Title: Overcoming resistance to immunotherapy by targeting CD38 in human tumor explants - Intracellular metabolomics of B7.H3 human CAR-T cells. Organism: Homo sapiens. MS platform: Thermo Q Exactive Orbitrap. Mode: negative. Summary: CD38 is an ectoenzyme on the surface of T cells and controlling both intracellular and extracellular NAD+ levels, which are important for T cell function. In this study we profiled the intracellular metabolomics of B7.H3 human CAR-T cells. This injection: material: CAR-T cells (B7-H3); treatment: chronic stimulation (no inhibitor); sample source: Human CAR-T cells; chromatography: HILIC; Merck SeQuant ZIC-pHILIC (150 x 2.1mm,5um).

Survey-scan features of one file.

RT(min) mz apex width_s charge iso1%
1.72 700.530 1.6e5 18 - -
1.72 840.543 1.5e5 18 - -
1.72 824.547 1.4e5 16 - -
1.74 309.152 9.4e5 12 - -
1.74 232.924 8.5e5 7 - -
1.74 847.593 7.3e5 20 1 37
1.74 763.563 5.4e5 21 1 49
1.74 130.041 5.4e5 5 - -
1.74 147.067 4.6e5 5 - -
1.74 177.078 4.0e5 7 - -
1.74 778.562 3.1e5 22 1 50
1.74 205.159 2.6e5 16 - -
1.74 253.217 2.4e5 17 - -
1.74 310.902 2.3e5 7 - -
1.74 292.890 2.2e5 7 - -
1.74 403.306 2.2e5 16 - -
1.74 528.272 2.1e5 13 - -
1.74 107.044 2.0e5 6 - -
1.74 499.148 1.9e5 20 - -
1.74 203.093 1.8e5 9 - -
1.74 174.067 1.7e5 10 - -
1.74 293.142 1.7e5 12 - -
1.74 165.092 1.5e5 37 - -
1.74 355.194 1.5e5 13 - -
1.74 162.078 1.4e5 19 - -
1.76 283.137 1.2e6 10 1 18
1.76 341.179 3.5e5 10 - -
1.76 255.243 2.7e5 16 - -
1.76 282.251 2.6e5 17 - -
1.76 339.163 2.6e5 12 - -
1.76 672.405 2.6e5 12 1 64
1.76 829.581 2.2e5 23 - -
1.76 196.984 1.9e5 13 - -
1.76 260.945 1.9e5 9 - -
1.76 761.548 1.8e5 16 - -
1.76 269.130 1.7e5 10 - -
1.76 218.986 1.5e5 7 - -
1.78 280.952 1.2e6 7 - -
1.78 295.137 8.4e5 10 1 17
1.78 227.201 7.2e5 17 1 18
1.78 279.123 6.3e5 16 1 18
1.78 327.163 5.8e5 10 1 21
1.78 325.147 5.0e5 10 - -
1.78 485.133 4.9e5 15 1 23
1.78 277.144 3.7e5 21 - -
1.78 385.178 3.6e5 13 1 34
1.78 255.246 3.4e5 15 - -
1.78 311.132 3.2e5 10 - -
1.78 686.423 2.9e5 12 1 45
1.78 269.121 2.8e5 9 - -
1.78 297.170 2.6e5 13 - -
1.78 249.152 2.6e5 9 - -
1.78 369.980 2.4e5 9 - -
1.78 283.101 2.1e5 9 - -
1.78 293.121 1.8e5 9 - -
1.78 133.066 1.8e5 14 - -
1.78 281.142 1.6e5 8 - -
1.78 373.045 1.4e5 16 - -
1.78 307.137 1.4e5 13 - -
1.80 471.117 5.6e5 13 1 23
1.80 269.085 3.9e5 7 - -
1.80 248.079 3.3e5 10 - -
1.80 240.058 3.1e5 13 - -
1.80 241.217 2.8e5 16 - -
1.80 355.167 1.7e5 13 - -
1.80 310.156 1.7e5 15 - -
1.82 223.028 1.1e6 14 - -
1.82 257.175 5.1e5 10 - -
1.82 313.148 3.5e5 10 - -
1.82 271.227 2.2e5 20 - -
1.82 224.027 1.8e5 13 - -
1.84 199.170 5.1e5 15 1 15
1.84 269.211 4.6e5 21 - -
1.84 255.069 3.8e5 9 - -
1.84 168.989 2.8e5 7 - -
1.84 267.105 2.2e5 8 - -
1.84 299.026 1.7e5 15 - -
1.84 236.096 1.5e5 7 - -
1.86 283.191 1.6e5 20 - -
1.88 269.139 1.8e5 13 - -
1.90 241.054 5.7e5 8 1 13
1.90 185.154 4.2e5 12 - -
1.92 222.040 6.4e5 10 - -
1.92 367.064 3.8e5 9 1 23
1.92 261.058 2.0e5 8 - -
1.92 433.030 2.0e5 8 - -
1.94 281.059 2.4e5 10 - -
1.94 483.168 1.5e5 10 - -
1.95 498.288 6.0e5 12 1 32
1.95 299.114 3.3e5 12 - -
1.95 209.094 2.0e5 8 - -
1.95 253.144 1.9e5 12 - -
1.95 153.092 1.8e5 8 - -
1.97 227.038 7.9e5 7 1 10
1.97 329.125 3.7e5 14 1 20
1.97 360.120 2.2e5 9 - -
1.97 144.020 1.9e5 24 - -
1.97 150.009 1.7e5 7 - -
1.97 185.118 1.6e5 21 - -
1.99 201.113 4.7e5 8 - -
